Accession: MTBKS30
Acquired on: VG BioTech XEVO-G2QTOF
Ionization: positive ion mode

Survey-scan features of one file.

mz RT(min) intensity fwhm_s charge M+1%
608.184 11.41 6.9e2 1 - -
694.274 11.41 8.1e2 2 - -
1212.571 11.42 2.1e3 3 - -
641.287 11.42 9.6e2 4 1 19
1257.557 11.42 8.6e2 2 - -
1254.515 11.42 8.3e2 3 - -
1245.573 11.42 7.1e2 2 - -
1230.570 11.42 6.7e2 1 - -
621.268 11.42 1.1e3 2 - -
1254.552 11.42 8.6e2 2 - -
611.308 11.42 1.3e3 4 - -
673.291 11.42 9.3e2 2 - -
694.283 11.42 1.0e3 2 - -
605.277 11.45 9.7e2 3 - -
675.271 11.45 1.2e3 2 - -
676.257 11.45 7.0e2 0 - -
675.242 11.46 1.1e3 1 - -
675.260 11.46 1.8e3 2 1 37
639.270 11.46 8.7e2 1 - -
338.343 11.46 6.6e2 4 1 32
639.289 11.46 1.3e3 1 - -
638.273 11.46 8.3e2 1 - -
1214.602 11.47 7.2e2 1 - -
594.279 11.47 1.1e3 4 - -
647.249 11.47 1.7e3 2 1 22
104.108 11.47 1.2e3 9 1 8
310.311 11.48 1.1e3 2 1 25
1251.507 11.48 7.7e2 1 - -
525.225 11.48 1.7e3 2 - -
289.142 11.48 7.0e2 3 - -
579.262 11.49 9.3e2 2 - -
281.296 11.49 1.9e3 4 - -
284.295 11.49 9.7e2 2 1 23
647.234 11.49 8.1e2 1 - -
224.165 11.49 7.2e2 4 - -
653.298 11.49 2.2e3 3 1 48
279.159 11.49 8.1e2 1 - -
142.124 11.50 1.2e3 35 - -
525.214 11.50 1.3e3 2 - -
279.162 11.50 7.1e2 2 - -
436.344 11.50 6.4e2 1 - -
128.108 11.51 1.4e3 14 - -
135.081 11.51 2.1e3 35 - -
594.280 11.51 1.0e3 3 - -
167.034 11.51 9.5e2 3 - -
609.310 11.51 9.5e2 1 - -
942.608 11.51 7.8e2 1 - -
149.024 11.52 2.1e3 4 1 10
609.288 11.52 1.6e3 1 - -
810.555 11.52 7.0e2 1 - -
526.238 11.52 7.4e2 1 - -
392.288 11.52 1.6e3 3 1 17
985.645 11.52 6.8e2 3 - -
941.613 11.52 1.9e3 2 - -
899.587 11.52 7.3e2 2 - -
646.263 11.53 6.8e2 2 - -
490.295 11.53 6.8e2 1 - -
942.622 11.54 9.8e2 2 - -
855.566 11.54 8.9e2 2 - -
354.410 11.54 6.8e2 1 1 32
526.228 11.54 6.3e2 3 - -
854.569 11.54 1.8e3 2 - -
810.532 11.54 1.1e3 1 - -
832.635 11.55 7.5e2 2 - -
409.269 11.55 6.4e2 1 - -
853.590 11.55 1.4e3 1 - -
788.612 11.55 7.7e2 2 - -
722.507 11.55 8.6e2 1 - -
171.150 11.55 7.1e2 3 - -
744.589 11.55 8.8e2 3 - -
289.141 11.55 8.6e2 3 - -
899.595 11.55 7.1e2 1 - -
594.283 11.56 9.4e2 3 - -
723.483 11.56 6.3e2 1 - -
811.541 11.56 8.9e2 5 - -
525.227 11.56 2.1e3 6 - -
593.292 11.56 1.0e3 1 - -
606.284 11.56 6.4e2 1 - -
941.619 11.56 1.8e3 7 - -
898.591 11.56 1.7e3 5 - -
490.292 11.56 8.5e2 2 - -
656.530 11.57 1.1e3 5 - -
635.436 11.57 7.4e2 5 - -
589.414 11.58 1.9e3 1 - -
700.558 11.58 9.8e2 3 1 44
854.571 11.58 1.8e3 3 - -
130.159 11.58 8.1e2 3 - -
899.582 11.58 7.6e2 1 - -
722.490 11.59 1.5e3 4 - -
855.576 11.59 7.6e2 1 - -
679.459 11.59 9.3e2 2 - -
766.517 11.59 1.6e3 3 - -
524.452 11.59 8.8e2 3 - -
646.248 11.59 6.5e2 3 - -
678.465 11.60 1.7e3 6 1 52
810.527 11.60 1.1e3 1 - -
899.594 11.60 6.7e2 2 - -
612.505 11.60 1.1e3 4 1 45
744.589 11.60 6.3e2 4 1 54
786.466 11.60 1.5e3 3 - -
568.480 11.60 1.0e3 3 - -
289.140 11.60 6.7e2 2 - -
855.565 11.60 7.7e2 1 - -
787.464 11.61 7.0e2 3 - -
457.328 11.61 1.2e3 3 - -
722.477 11.61 1.3e3 0 - -
810.558 11.61 1.0e3 1 - -
810.542 11.62 1.3e3 2 - -
722.500 11.62 1.2e3 1 - -
656.541 11.62 8.7e2 1 - -
700.566 11.62 7.2e2 3 - -
590.413 11.62 1.0e3 5 - -
854.552 11.62 9.6e2 1 - -
941.616 11.62 1.2e3 1 - -
608.309 11.62 1.1e3 1 - -
289.144 11.62 8.4e2 8 - -
501.356 11.63 1.9e3 4 1 27
245.116 11.63 1.5e3 11 - -
786.453 11.63 8.1e2 1 1 41
634.447 11.63 7.3e2 1 - -
788.624 11.64 6.3e2 1 1 30
568.491 11.64 6.6e2 1 1 40
678.473 11.64 7.8e2 1 - -
413.306 11.64 9.3e2 3 - -
153.140 11.64 8.2e2 5 - -
457.337 11.65 9.1e2 1 - -
526.233 11.65 6.4e2 2 - -
941.626 11.65 6.4e2 1 - -
897.613 11.65 8.0e2 1 - -
457.332 11.65 1.0e3 2 - -
766.522 11.66 7.5e2 2 1 33
897.581 11.66 1.0e3 1 - -
722.483 11.66 7.5e2 1 - -
765.531 11.66 1.0e3 1 - -
941.614 11.66 7.9e2 1 - -
633.443 11.66 1.4e3 1 - -
678.463 11.66 6.9e2 1 - -
897.594 11.66 1.9e3 4 - -
765.514 11.67 2.0e3 3 - -
809.529 11.67 8.6e2 1 - -
289.147 11.67 6.6e2 1 - -
646.255 11.68 6.4e2 2 - -
853.547 11.68 8.1e2 1 - -
810.552 11.68 7.0e2 1 - -
593.296 11.68 6.6e2 1 - -
589.408 11.69 9.1e2 2 - -
289.142 11.69 8.4e2 3 - -
608.298 11.69 1.3e3 1 - -
593.284 11.70 9.6e2 1 - -
526.226 11.71 9.1e2 1 - -
608.301 11.72 1.2e3 1 - -
721.488 11.72 8.9e2 2 - -
289.145 11.72 6.9e2 1 - -
419.318 11.72 9.1e2 4 1 29
526.232 11.73 9.8e2 3 - -
367.187 11.73 9.6e2 1 - -
608.292 11.73 1.1e3 1 - -
351.192 11.73 7.0e2 1 - -
809.529 11.74 7.7e2 1 - -
349.180 11.74 7.3e2 2 - -
765.515 11.74 7.2e2 2 - -
457.273 11.74 1.1e3 3 1 25
224.166 11.75 6.6e2 4 - -
608.298 11.75 1.1e3 2 1 39
645.246 11.75 9.2e2 2 - -
367.190 11.75 7.0e2 3 1 14
153.140 11.76 7.2e2 5 - -
104.108 11.77 1.2e3 16 - -
608.281 11.77 6.4e2 1 - -
593.285 11.77 8.3e2 1 - -
637.407 11.79 8.8e2 4 - -
637.412 11.80 1.0e3 1 1 55
349.181 11.80 7.0e2 3 - -
525.214 11.82 7.7e2 1 - -
525.227 11.83 2.1e3 11 - -
335.200 11.83 9.0e2 4 - -
593.282 11.83 7.9e2 1 - -
637.407 11.83 7.5e2 3 - -
607.285 11.83 1.2e3 1 1 36
349.177 11.83 6.6e2 2 1 25
104.110 11.84 8.0e2 1 - -
153.138 11.84 6.8e2 2 - -
593.274 11.84 7.2e2 1 - -
815.500 11.85 6.4e2 2 - -
354.409 11.86 6.6e2 1 - -
815.513 11.86 6.3e2 2 - -
608.299 11.86 6.3e2 2 - -
171.151 11.87 6.4e2 5 - -
814.498 11.87 1.6e3 4 1 38
130.160 11.88 7.6e2 13 - -
593.274 11.90 7.9e2 3 - -
335.200 11.91 6.3e2 0 - -
124.087 11.91 6.8e2 7 - -
289.143 11.91 9.4e2 17 - -
925.626 11.92 8.6e2 1 - -
354.411 11.93 6.5e2 3 - -
245.116 11.94 1.6e3 33 - -
525.231 11.94 1.5e3 2 - -
926.627 11.96 7.2e2 4 1 48
837.565 11.97 1.5e3 3 - -
